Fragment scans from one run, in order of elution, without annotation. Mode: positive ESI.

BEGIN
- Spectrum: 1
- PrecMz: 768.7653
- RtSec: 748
m/z | intensidade
:--- | :---
201.1312 | 108
331.2132 | 112
375.2359 | 160
389.2493 | 157
448.2931 | 108
535.3417 | 116
549.3615 | 178
607.3997 | 207
621.4166 | 135
651.4228 | 183
666.4493 | 109
709.4717 | 150
724.4855 | 111
754.0128 | 114
754.5060 | 222
754.7536 | 182
765.0134 | 107
765.2698 | 186
765.5195 | 260
765.7742 | 155
766.2661 | 128
768.7689 | 1000
END

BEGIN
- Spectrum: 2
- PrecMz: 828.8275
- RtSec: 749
m/z | intensidade
:--- | :---
97.0609 | 276
117.0928 | 455
161.1171 | 423
389.2497 | 393
475.2997 | 278
491.3234 | 309
505.3344 | 281
549.3586 | 335
562.3718 | 299
593.3867 | 332
607.4022 | 290
621.4251 | 335
651.4254 | 360
665.4369 | 287
709.4658 | 308
781.5413 | 420
791.0240 | 380
825.5612 | 449
826.0615 | 332
826.5790 | 315
827.0550 | 736
827.3087 | 1000
END

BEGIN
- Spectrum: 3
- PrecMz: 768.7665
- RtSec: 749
m/z | intensidade
:--- | :---
115.0759 | 125
195.0018 | 109
233.1708 | 131
389.2486 | 109
424.2688 | 109
447.2945 | 135
482.8235 | 107
505.3296 | 113
563.3807 | 104
593.3879 | 139
607.4010 | 124
621.4117 | 117
640.4366 | 115
665.4440 | 115
754.2516 | 144
754.4985 | 157
754.7527 | 122
763.5110 | 158
765.2656 | 164
765.5119 | 351
766.5317 | 107
768.7713 | 1000
END

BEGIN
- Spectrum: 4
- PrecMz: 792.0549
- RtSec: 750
m/z | intensidade
:--- | :---
117.0905 | 364
157.1214 | 345
447.2948 | 336
491.3193 | 343
549.3612 | 425
563.3748 | 528
593.3896 | 361
607.4041 | 550
651.4284 | 391
665.4420 | 522
679.4657 | 478
709.4704 | 590
723.4868 | 582
737.5000 | 339
767.5157 | 476
781.5261 | 473
788.0477 | 357
789.5431 | 554
789.7866 | 343
790.0451 | 421
790.5297 | 1000
792.0573 | 790
END

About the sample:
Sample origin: Cyanobacteria
MS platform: maXis
Dataset: Cyanobacteria Plate 32 33 34
Keywords: cyanobacterial extracts
Accession: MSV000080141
